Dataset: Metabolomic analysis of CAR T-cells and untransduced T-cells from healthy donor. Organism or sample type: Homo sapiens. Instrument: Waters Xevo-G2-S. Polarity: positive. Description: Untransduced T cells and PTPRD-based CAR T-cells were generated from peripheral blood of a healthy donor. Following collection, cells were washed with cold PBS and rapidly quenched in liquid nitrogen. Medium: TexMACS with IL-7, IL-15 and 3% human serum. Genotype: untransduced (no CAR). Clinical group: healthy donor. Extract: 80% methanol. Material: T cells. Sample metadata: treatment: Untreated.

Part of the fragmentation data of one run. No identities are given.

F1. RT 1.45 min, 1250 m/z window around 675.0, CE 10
84.97 533
118.93 708
120.96 309
122.96 324
136.07 999
136.94 625
152.07 357
201.06 589
252.09 331
279.12 693

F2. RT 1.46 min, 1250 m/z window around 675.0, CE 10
84.97 528
118.93 620
122.96 285
136.07 999
136.94 547
152.07 324
201.06 573
252.09 310
279.12 687
427.03 293

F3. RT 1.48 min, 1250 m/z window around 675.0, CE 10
84.97 486
91.06 388
118.93 609
120.96 320
136.07 999
136.94 511
152.07 331
201.06 556
279.12 627
427.03 329

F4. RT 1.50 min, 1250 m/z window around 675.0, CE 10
84.97 444
91.06 507
118.93 580
136.08 999
136.94 484
152.07 331
201.06 515
252.09 298
279.12 606
427.03 332

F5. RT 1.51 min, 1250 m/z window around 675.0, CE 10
84.97 524
91.06 539
118.93 597
120.96 317
136.08 999
136.94 562
152.07 361
201.06 576
279.12 651
427.02 417

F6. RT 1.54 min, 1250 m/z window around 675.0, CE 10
84.97 583
118.93 669
120.96 367
136.07 999
136.94 583
152.07 427
201.06 709
252.09 362
279.12 924
427.03 539

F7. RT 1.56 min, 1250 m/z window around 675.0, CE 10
84.97 633
118.93 749
120.96 422
122.96 414
136.07 999
136.94 661
152.07 495
201.06 837
279.12 932
427.03 640

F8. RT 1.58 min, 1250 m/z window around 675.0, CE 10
84.97 673
118.93 758
120.96 406
122.96 400
136.07 991
136.94 660
152.07 504
201.06 871
279.12 999
427.03 668

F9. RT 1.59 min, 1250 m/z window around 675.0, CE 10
84.97 689
118.93 709
120.96 406
136.07 908
136.94 636
152.07 490
201.06 827
204.10 382
279.12 999
427.03 639

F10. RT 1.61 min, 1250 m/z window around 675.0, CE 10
84.97 683
118.93 699
120.96 432
122.96 395
136.07 933
136.94 741
152.07 524
201.06 905
279.12 999
427.03 684

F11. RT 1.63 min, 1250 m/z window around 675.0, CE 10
84.97 584
118.93 624
122.96 355
136.07 804
136.94 590
152.07 524
201.06 834
252.09 336
279.12 999
427.03 557

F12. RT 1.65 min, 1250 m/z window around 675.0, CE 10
84.97 617
118.93 668
120.96 413
122.96 388
136.07 904
136.94 634
152.07 526
201.06 858
279.12 999
427.03 513

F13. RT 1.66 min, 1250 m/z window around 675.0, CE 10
84.97 675
118.93 671
120.96 425
122.96 436
136.07 873
136.94 638
152.07 584
201.06 879
279.12 999
427.03 471

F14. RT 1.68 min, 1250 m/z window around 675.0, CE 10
84.97 713
118.93 718
120.96 412
122.96 450
136.07 932
136.94 689
152.07 554
201.06 810
279.12 999
427.03 411

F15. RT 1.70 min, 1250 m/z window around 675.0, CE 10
84.97 742
118.93 721
120.96 440
122.96 442
136.07 908
136.94 650
152.07 574
201.06 839
252.09 361
279.12 999

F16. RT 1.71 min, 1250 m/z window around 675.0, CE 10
84.97 787
118.93 693
120.96 438
122.96 471
136.07 968
136.94 667
152.07 597
201.06 894
252.09 338
279.12 999

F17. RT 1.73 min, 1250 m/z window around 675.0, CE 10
84.97 707
118.93 707
120.96 460
122.96 434
136.07 872
136.94 620
152.07 530
201.06 909
252.09 317
279.12 999

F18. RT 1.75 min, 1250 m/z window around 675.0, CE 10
84.97 664
118.93 608
120.96 393
122.96 400
136.07 746
136.94 570
152.07 474
201.06 885
252.09 295
279.12 999

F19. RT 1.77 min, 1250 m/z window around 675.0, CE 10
84.97 744
118.93 660
120.96 441
122.96 474
136.07 789
136.94 547
152.07 498
201.06 926
252.09 329
279.12 999

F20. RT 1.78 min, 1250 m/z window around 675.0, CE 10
84.97 763
118.93 650
120.96 442
122.96 466
136.07 747
136.94 606
152.07 508
201.06 845
252.09 319
279.12 999

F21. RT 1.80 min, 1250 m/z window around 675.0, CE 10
84.97 908
118.93 778
120.96 508
122.96 555
136.07 868
136.94 663
152.07 550
201.06 917
252.09 342
279.12 999

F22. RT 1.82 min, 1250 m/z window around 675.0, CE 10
84.97 940
118.93 805
120.96 563
122.96 597
136.07 858
136.94 689
152.07 542
201.06 876
252.09 344
279.12 999

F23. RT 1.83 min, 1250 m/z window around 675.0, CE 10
84.97 999
118.93 820
120.96 581
122.96 634
136.07 958
136.94 698
140.97 363
152.07 539
201.06 897
279.12 997

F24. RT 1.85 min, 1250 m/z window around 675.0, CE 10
84.97 939
118.93 780
120.96 602
122.96 588
136.07 824
136.94 663
152.07 488
198.95 345
201.06 798
279.12 999

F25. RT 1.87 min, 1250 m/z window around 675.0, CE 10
84.97 999
96.97 358
118.93 793
120.96 565
122.96 619
136.07 868
136.94 655
152.07 513
201.06 849
279.12 953

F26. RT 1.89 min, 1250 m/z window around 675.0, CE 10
84.97 985
118.93 813
120.96 596
122.96 648
136.07 818
136.94 691
152.07 502
198.95 399
201.06 826
279.12 999

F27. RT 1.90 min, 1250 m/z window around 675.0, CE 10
84.97 999
118.93 767
120.96 552
122.96 629
136.07 799
136.94 627
152.07 470
201.06 775
252.09 374
279.12 869

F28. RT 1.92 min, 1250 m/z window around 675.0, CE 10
84.97 999
118.93 801
120.96 581
122.96 648
136.07 836
136.94 637
152.07 478
198.95 416
201.06 883
279.12 999

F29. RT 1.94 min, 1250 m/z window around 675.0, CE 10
84.97 999
118.93 771
120.96 563
122.96 630
136.07 819
136.94 597
152.07 457
201.06 879
252.09 408
279.12 972

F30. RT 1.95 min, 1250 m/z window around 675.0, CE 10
84.97 999
118.93 821
120.96 540
122.96 626
136.07 785
136.94 629
152.07 406
201.06 864
252.09 520
279.12 973

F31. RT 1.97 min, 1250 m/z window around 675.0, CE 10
84.97 991
118.93 800
120.96 611
122.96 623
136.07 823
136.94 607
152.07 406
201.06 856
252.09 627
279.12 999

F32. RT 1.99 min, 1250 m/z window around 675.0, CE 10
84.97 999
118.93 733
120.96 583
122.96 636
136.07 769
136.94 619
152.07 418
201.06 806
252.09 679
279.12 956

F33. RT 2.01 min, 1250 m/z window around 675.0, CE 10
84.97 999
118.93 709
120.96 535
122.96 612
136.07 745
136.94 560
152.07 402
201.06 903
252.09 653
279.12 995

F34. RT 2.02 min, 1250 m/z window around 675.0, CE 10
84.97 972
118.93 711
120.96 534
122.96 629
136.07 789
136.94 561
198.95 431
201.06 866
252.09 654
279.12 999

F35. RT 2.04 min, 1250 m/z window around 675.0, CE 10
84.97 999
118.93 700
120.96 556
122.96 631
136.07 722
136.94 514
198.95 368
201.06 835
252.09 512
279.12 934

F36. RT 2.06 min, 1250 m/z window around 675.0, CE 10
84.97 996
118.93 711
120.96 557
122.96 617
136.07 716
136.94 508
198.95 401
201.06 815
252.09 359
279.12 999

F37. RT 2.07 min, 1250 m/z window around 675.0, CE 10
84.97 948
118.93 655
120.96 548
122.96 608
136.07 650
136.94 541
140.97 360
198.95 380
201.06 847
279.12 999

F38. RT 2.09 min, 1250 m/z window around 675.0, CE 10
84.97 999
118.93 641
120.96 581
122.96 639
136.07 667
136.94 529
140.97 363
198.95 389
201.06 810
279.12 966

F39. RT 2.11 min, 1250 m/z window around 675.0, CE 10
84.97 996
118.93 604
120.96 539
122.96 584
136.07 621
136.94 488
140.97 364
198.95 374
201.06 835
279.12 999

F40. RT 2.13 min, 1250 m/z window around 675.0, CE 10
84.97 972
118.93 676
120.96 570
122.96 642
136.07 699
136.94 480
140.97 353
198.95 426
201.06 920
279.12 999

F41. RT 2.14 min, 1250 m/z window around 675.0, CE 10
84.97 975
96.97 337
118.93 657
120.96 503
122.96 619
136.07 582
136.94 447
198.95 368
201.06 871
279.12 999

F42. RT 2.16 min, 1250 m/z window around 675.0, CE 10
84.97 999
118.93 609
120.96 540
122.96 610
136.07 629
136.94 456
140.97 336
198.95 390
201.06 832
279.12 970

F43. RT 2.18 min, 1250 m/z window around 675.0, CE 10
84.97 993
118.93 637
120.96 519
122.96 587
136.07 615
136.94 480
140.97 344
198.95 379
201.06 876
279.12 999

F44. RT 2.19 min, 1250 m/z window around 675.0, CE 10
84.97 999
118.93 638
120.96 504
122.96 645
136.07 565
136.94 471
140.97 346
198.95 412
201.06 753
279.12 886

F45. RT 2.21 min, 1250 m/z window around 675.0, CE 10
84.97 999
96.97 373
118.93 622
120.96 571
122.96 670
136.07 599
136.94 442
198.95 457
201.06 788
279.12 969

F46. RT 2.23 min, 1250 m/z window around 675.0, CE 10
84.97 999
118.93 582
120.96 535
122.96 617
136.07 569
136.94 432
140.97 373
198.95 398
201.06 749
279.12 856

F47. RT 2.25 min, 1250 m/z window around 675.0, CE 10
84.97 999
118.93 592
120.96 534
122.96 610
136.07 573
136.94 444
140.97 370
198.95 400
201.06 775
279.12 870

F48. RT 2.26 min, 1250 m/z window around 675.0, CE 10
84.97 999
118.93 577
120.96 512
122.96 598
136.07 541
136.94 405
140.97 340
198.95 393
201.06 657
279.12 776

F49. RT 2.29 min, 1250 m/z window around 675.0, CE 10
84.97 999
118.93 571
120.96 543
122.96 611
136.07 548
136.94 395
140.97 362
198.95 395
201.06 762
279.12 825

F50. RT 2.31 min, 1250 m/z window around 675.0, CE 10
84.97 999
96.97 364
118.93 558
120.96 526
122.96 632
136.07 544
136.94 421
198.95 392
201.06 707
279.12 859

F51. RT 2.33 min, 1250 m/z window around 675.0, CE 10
84.97 999
96.97 345
118.93 562
120.96 514
122.96 616
136.07 550
136.94 426
198.95 413
201.06 730
279.12 900

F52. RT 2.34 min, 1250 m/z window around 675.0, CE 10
84.97 999
118.93 582
120.96 531
122.96 622
136.07 518
136.94 414
140.97 363
198.95 399
201.06 722
279.12 818

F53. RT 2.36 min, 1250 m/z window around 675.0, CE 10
84.97 999
118.93 537
120.96 506
122.96 632
136.07 506
136.94 381
140.97 364
198.95 385
201.06 740
279.12 785

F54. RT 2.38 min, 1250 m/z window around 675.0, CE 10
84.97 999
96.97 349
118.93 524
120.96 529
122.96 610
136.07 526
136.94 423
198.95 408
201.06 719
279.12 790

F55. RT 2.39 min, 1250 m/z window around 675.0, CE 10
84.97 999
118.93 524
120.96 524
122.96 633
136.07 501
136.94 390
140.97 338
198.95 385
201.06 686
279.12 751

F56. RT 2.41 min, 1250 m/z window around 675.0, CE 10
84.97 999
118.93 527
120.96 523
122.96 612
136.07 485
136.94 369
140.97 328
198.95 416
201.06 703
279.12 760

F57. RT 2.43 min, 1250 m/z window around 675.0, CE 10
84.97 999
96.97 351
118.93 515
120.96 519
122.96 598
136.07 477
136.94 386
198.95 379
201.06 683
279.12 785

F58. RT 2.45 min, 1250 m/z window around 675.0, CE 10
84.97 999
96.97 357
118.93 538
120.96 518
122.96 591
136.07 501
136.94 357
198.95 378
201.06 688
279.12 826

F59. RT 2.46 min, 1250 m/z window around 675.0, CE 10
84.97 999
118.93 465
120.96 469
122.96 550
136.07 485
136.94 344
140.97 322
198.95 358
201.06 701
279.12 766

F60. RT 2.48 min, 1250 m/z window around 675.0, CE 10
84.97 999
96.97 337
118.93 498
120.96 516
122.96 591
136.07 480
136.94 360
198.95 355
201.06 693
279.12 802

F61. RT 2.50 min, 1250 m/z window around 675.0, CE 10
84.97 999
96.97 315
118.93 457
120.96 488
122.96 568
136.07 476
136.94 337
198.95 372
201.06 676
279.12 767

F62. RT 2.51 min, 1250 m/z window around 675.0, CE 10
84.97 999
118.93 514
120.96 510
122.96 626
136.07 504
136.94 353
140.97 343
198.95 396
201.06 677
279.12 840

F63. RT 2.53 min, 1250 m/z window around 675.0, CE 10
84.97 999
96.97 319
118.93 488
120.96 527
122.96 602
136.07 461
136.94 321
198.95 405
201.06 670
279.12 789

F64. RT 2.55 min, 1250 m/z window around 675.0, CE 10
84.97 999
96.97 321
118.93 428
120.96 450
122.96 550
136.07 430
136.94 326
198.95 349
201.06 675
279.12 746

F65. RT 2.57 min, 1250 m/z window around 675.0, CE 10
84.97 999
118.93 493
120.96 513
122.96 616
136.07 436
136.94 340
140.97 325
198.95 414
201.06 678
279.12 780

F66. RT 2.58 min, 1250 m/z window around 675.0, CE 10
84.97 999
118.93 502
120.96 540
122.96 591
136.07 505
136.94 329
140.97 342
198.95 389
201.06 684
279.12 763

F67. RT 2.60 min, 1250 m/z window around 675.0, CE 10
84.97 999
96.97 329
118.93 440
120.96 459
122.96 573
136.07 443
136.94 334
198.95 362
201.06 696
279.12 764

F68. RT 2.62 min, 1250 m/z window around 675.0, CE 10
84.97 999
96.97 324
118.93 438
120.96 471
122.96 552
136.07 455
136.94 313
198.95 392
201.06 635
279.12 788

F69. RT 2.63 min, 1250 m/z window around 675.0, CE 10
84.97 999
96.97 320
118.93 470
120.96 507
122.96 582
136.07 471
136.94 330
198.95 390
201.06 695
279.12 778

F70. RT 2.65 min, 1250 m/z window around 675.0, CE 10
84.97 999
96.97 330
118.93 463
120.96 452
122.96 561
136.07 464
136.94 306
198.95 359
201.06 660
279.12 763

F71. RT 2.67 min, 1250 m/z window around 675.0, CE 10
84.97 999
103.06 464
118.93 451
120.09 593
120.96 423
122.96 543
136.07 492
198.95 380
201.06 678
279.12 731

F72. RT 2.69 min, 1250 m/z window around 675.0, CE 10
77.04 429
84.97 617
103.06 739
118.93 258
120.09 999
120.96 275
122.96 330
136.07 283
201.06 395
279.12 443

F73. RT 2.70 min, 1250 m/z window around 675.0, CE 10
77.05 389
84.97 355
91.06 190
103.06 714
120.09 999
122.96 185
136.07 166
201.06 228
252.09 157
279.12 261

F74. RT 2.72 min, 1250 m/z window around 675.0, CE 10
77.05 378
84.97 278
91.06 182
103.06 711
120.09 999
122.96 155
136.07 134
201.06 188
252.09 134
279.12 215

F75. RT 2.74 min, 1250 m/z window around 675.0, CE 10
77.05 367
84.97 262
91.06 181
103.06 703
120.09 999
122.96 140
136.07 130
201.06 172
252.09 149
279.12 211

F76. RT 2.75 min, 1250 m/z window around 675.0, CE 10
77.05 358
84.97 270
91.06 190
103.06 719
120.09 999
122.96 135
136.07 135
201.06 175
252.09 170
279.12 211

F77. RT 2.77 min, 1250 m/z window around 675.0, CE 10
77.05 374
84.97 280
91.06 185
103.06 721
120.09 999
122.96 147
136.07 149
201.06 192
252.09 223
279.12 219

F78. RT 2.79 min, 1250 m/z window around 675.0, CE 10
77.05 361
84.97 278
91.06 189
103.06 711
120.09 999
122.96 138
136.07 156
201.06 181
252.09 286
279.12 210

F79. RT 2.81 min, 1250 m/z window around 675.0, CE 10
77.05 365
84.97 283
91.06 194
103.06 696
120.09 999
122.96 134
136.07 162
201.06 186
252.09 354
279.12 206

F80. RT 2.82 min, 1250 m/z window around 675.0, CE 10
77.05 360
84.97 252
91.06 181
103.06 697
120.09 999
122.96 127
136.07 151
201.06 169
252.09 311
279.12 200

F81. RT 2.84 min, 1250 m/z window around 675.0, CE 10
77.05 376
84.97 227
91.06 178
103.06 697
120.09 999
122.96 113
136.07 118
201.06 157
252.09 222
279.12 173

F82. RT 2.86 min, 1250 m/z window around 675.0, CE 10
77.05 380
84.97 186
91.06 195
103.06 722
120.09 999
121.09 104
122.96 99
201.06 127
252.09 126
279.12 144

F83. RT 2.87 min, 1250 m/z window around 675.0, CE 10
77.05 376
84.97 148
91.06 188
103.06 725
120.09 999
121.09 98
122.96 76
201.06 114
252.09 74
279.12 127

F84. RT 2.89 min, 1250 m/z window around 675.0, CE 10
77.05 354
84.97 141
91.06 173
103.06 686
104.07 74
120.09 999
121.09 97
122.96 71
201.06 95
279.12 119

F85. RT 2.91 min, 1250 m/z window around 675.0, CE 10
77.05 348
84.97 188
91.06 172
103.06 699
120.09 999
120.96 83
121.09 100
122.96 94
201.06 124
279.12 159

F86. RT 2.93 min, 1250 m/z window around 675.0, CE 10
77.05 353
84.97 376
91.06 174
103.06 685
120.09 999
120.96 149
122.96 199
136.07 160
201.06 224
279.12 258

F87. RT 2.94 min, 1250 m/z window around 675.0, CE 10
77.05 383
84.97 708
103.06 673
118.93 248
120.09 999
120.96 300
122.96 361
136.07 292
201.06 496
279.12 546

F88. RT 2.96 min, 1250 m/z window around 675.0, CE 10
77.04 316
84.97 999
103.06 541
118.93 357
120.09 830
120.96 395
122.96 481
136.07 375
201.06 621
279.12 685

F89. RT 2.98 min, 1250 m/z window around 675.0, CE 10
84.97 999
103.06 370
118.93 380
120.09 592
120.96 436
122.96 503
136.07 395
198.95 342
201.06 638
279.12 711

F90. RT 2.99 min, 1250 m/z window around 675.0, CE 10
84.97 999
96.97 301
118.93 373
120.09 409
120.96 431
122.96 488
136.07 359
198.95 356
201.06 609
279.12 745

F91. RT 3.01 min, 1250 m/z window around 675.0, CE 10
84.97 999
96.97 301
118.93 355
120.09 291
120.96 414
122.96 535
136.07 390
198.95 355
201.06 656
279.12 757

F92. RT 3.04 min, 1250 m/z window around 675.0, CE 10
84.97 999
96.97 307
106.96 303
118.93 353
120.96 409
122.96 524
136.07 362
198.95 342
201.06 700
279.12 857

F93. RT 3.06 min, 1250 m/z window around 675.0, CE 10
84.97 999
96.97 307
106.96 266
118.93 306
120.96 347
122.96 474
136.07 345
198.95 291
201.06 575
279.12 701

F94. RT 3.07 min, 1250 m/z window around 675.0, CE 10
84.97 999
96.97 300
106.96 309
118.93 308
120.96 419
122.96 454
136.07 339
198.95 297
201.06 595
279.12 697

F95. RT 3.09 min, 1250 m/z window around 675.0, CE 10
84.97 999
96.97 299
106.96 275
118.93 320
120.96 370
122.96 462
136.07 338
198.95 325
201.06 638
279.12 695

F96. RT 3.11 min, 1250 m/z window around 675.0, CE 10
84.97 999
96.97 281
106.96 253
118.93 346
120.96 375
122.96 461
136.07 316
198.95 316
201.06 599
279.12 690

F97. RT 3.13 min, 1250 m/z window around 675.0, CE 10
84.97 999
96.97 283
106.96 295
118.93 325
120.96 377
122.96 470
136.07 350
198.95 326
201.06 642
279.12 754

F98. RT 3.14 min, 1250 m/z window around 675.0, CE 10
84.97 999
96.97 282
106.96 300
118.93 331
120.96 385
122.96 461
136.07 367
198.95 326
201.06 610
279.12 721

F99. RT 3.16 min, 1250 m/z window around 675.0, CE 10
84.97 999
96.97 289
106.96 302
118.93 312
120.96 370
122.96 451
136.07 341
198.95 301
201.06 641
279.12 714

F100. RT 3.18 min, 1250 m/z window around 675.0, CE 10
84.97 999
96.97 287
106.96 278
118.93 295
120.96 378
122.96 438
136.07 346
198.95 324
201.06 629
279.12 703

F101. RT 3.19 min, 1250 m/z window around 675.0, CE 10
84.97 999
96.97 286
106.96 276
118.93 328
120.96 389
122.96 463
136.07 340
198.95 317
201.06 547
279.12 680

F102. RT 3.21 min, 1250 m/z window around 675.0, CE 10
84.97 999
96.97 290
106.96 280
118.93 298
120.96 356
122.96 449
136.07 321
198.95 320
201.06 584
279.12 698

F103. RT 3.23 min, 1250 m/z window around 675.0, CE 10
84.97 999
96.97 298
106.96 289
118.93 303
120.96 383
122.96 438
136.07 302
198.95 333
201.06 589
279.12 667

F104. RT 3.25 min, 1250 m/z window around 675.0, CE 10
84.97 999
96.97 297
106.96 279
120.96 377
122.96 456
124.97 271
136.07 327
198.95 312
201.06 595
279.12 742

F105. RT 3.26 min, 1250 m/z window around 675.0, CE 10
84.97 999
96.97 281
106.96 256
118.93 289
120.96 365
122.96 417
136.07 312
198.95 313
201.06 568
279.12 659

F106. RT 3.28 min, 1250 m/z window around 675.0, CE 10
84.97 999
96.97 280
106.96 287
118.93 290
120.96 377
122.96 442
136.07 321
198.95 304
201.06 598
279.12 702

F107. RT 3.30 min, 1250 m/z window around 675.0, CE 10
84.97 999
96.97 285
106.96 275
118.93 282
120.96 393
122.96 435
136.07 308
198.95 334
201.06 576
279.12 711

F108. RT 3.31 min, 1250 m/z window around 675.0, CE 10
84.97 999
96.97 280
106.96 260
118.93 287
120.96 369
122.96 404
136.07 304
198.95 287
201.06 534
279.12 680

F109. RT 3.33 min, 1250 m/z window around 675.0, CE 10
84.97 999
96.97 289
106.96 283
118.93 291
120.96 386
122.96 427
136.07 306
198.95 303
201.06 586
279.12 677

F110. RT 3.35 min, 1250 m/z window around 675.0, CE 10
84.97 999
96.97 288
106.96 298
118.93 282
120.96 379
122.96 463
136.07 308
198.95 293
201.06 593
279.12 679

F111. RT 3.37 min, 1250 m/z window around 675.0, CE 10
84.97 999
96.97 272
106.96 298
118.93 291
120.96 377
122.96 413
136.07 321
198.95 303
201.06 566
279.12 642

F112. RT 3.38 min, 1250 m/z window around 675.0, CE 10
84.97 999
96.97 296
106.96 275
118.93 264
120.96 352
122.96 460
136.07 292
198.95 283
201.06 578
279.12 671

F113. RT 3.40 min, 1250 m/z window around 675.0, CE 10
84.97 999
96.97 298
106.96 287
120.96 364
122.96 434
124.97 272
136.07 292
198.95 331
201.06 611
279.12 702

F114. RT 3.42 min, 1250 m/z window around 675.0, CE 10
84.97 999
96.97 292
106.96 291
118.93 273
120.96 338
122.96 425
136.07 301
198.95 324
201.06 580
279.12 679

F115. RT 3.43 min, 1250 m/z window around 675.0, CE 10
84.97 999
96.97 283
118.93 268
120.96 374
122.96 399
136.07 321
198.95 297
201.06 600
217.12 269
279.12 623

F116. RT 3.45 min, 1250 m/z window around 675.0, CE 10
84.97 999
96.97 273
106.96 279
120.96 368
122.96 400
136.07 271
198.95 300
201.06 592
217.12 344
279.12 684

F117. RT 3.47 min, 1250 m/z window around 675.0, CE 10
84.97 999
96.97 280
106.96 253
118.93 257
120.96 343
122.96 412
136.07 286
198.95 299
201.06 593
279.12 648

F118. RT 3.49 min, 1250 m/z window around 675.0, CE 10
84.97 999
96.97 305
106.96 282
118.93 275
120.96 346
122.96 407
136.07 288
198.95 278
201.06 617
279.12 678
